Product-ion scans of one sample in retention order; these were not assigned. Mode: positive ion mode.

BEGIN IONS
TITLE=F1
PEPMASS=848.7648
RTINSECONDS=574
848.7590 100
102.1291 24
761.5853 6
575.5009 3
831.7202 2
723.3330 2
184.0702 2
577.5067 2
601.5337 2
521.4521 2
803.7652 2
785.7669 2
564.4672 2
831.6204 1
END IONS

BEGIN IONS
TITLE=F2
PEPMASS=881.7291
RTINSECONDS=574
881.7257 100
796.6447 39
59.0642 4
577.5193 3
287.2444 3
821.5962 2
END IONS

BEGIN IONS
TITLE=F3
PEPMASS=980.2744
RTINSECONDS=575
980.2747 100
429.0882 17
503.1076 14
355.0702 12
281.0511 12
341.0174 5
221.0841 5
963.7267 4
415.0356 3
963.2435 3
295.1025 2
207.0312 2
369.1245 1
147.0658 1
END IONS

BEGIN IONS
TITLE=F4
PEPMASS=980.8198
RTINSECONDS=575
963.7262 100
655.4916 12
429.0863 11
503.1020 11
281.0510 10
355.0689 9
291.2304 8
430.0877 5
504.1081 5
341.0162 5
221.0841 4
END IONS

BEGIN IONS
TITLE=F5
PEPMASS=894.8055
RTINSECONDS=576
599.4949 100
877.7160 90
598.4901 81
597.4812 67
577.5193 42
596.4750 34
603.5312 19
595.4724 14
579.5344 12
859.7721 10
859.7083 9
575.5012 8
601.5112 6
261.2206 5
END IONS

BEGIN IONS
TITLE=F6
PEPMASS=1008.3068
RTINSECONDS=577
1008.3129 100
923.6653 16
909.5215 9
822.6561 6
796.6447 2
END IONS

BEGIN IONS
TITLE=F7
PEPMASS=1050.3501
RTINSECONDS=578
1050.3541 100
88.1141 20
184.0743 9
999.8060 7
795.6453 2
794.6740 2
793.6537 2
822.6875 1
END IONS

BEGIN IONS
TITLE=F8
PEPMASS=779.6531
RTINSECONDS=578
744.6261 100
562.4902 84
482.4262 77
520.4441 61
480.4127 49
481.4259 45
590.5214 34
508.4409 33
494.4273 33
534.4595 32
479.4089 30
576.5056 29
519.4410 29
561.4846 27
END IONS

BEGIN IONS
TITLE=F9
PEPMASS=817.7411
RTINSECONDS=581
522.4582 100
800.6819 70
600.5048 66
520.4434 64
521.4551 59
572.4730 37
518.4278 37
519.4397 36
546.4582 33
574.4903 31
544.4433 29
599.5012 24
517.4239 23
602.5200 22
END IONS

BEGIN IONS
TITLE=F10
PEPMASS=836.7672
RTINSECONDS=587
836.7620 100
88.1143 30
577.5173 20
549.4879 7
605.5517 4
551.5004 4
523.4706 3
819.7061 2
575.5063 2
563.4648 1
END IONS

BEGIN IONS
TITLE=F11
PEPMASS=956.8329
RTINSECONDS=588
874.6948 100
798.6636 25
898.6981 23
939.7706 19
635.5018 18
623.4935 15
88.1142 9
879.7422 8
873.6880 8
610.4914 7
609.4742 7
939.7310 6
874.6376 5
637.5081 5
END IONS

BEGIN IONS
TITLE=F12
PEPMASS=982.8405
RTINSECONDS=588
900.7130 100
982.8365 95
897.6857 19
924.7131 16
965.7258 15
924.6746 6
88.1155 6
END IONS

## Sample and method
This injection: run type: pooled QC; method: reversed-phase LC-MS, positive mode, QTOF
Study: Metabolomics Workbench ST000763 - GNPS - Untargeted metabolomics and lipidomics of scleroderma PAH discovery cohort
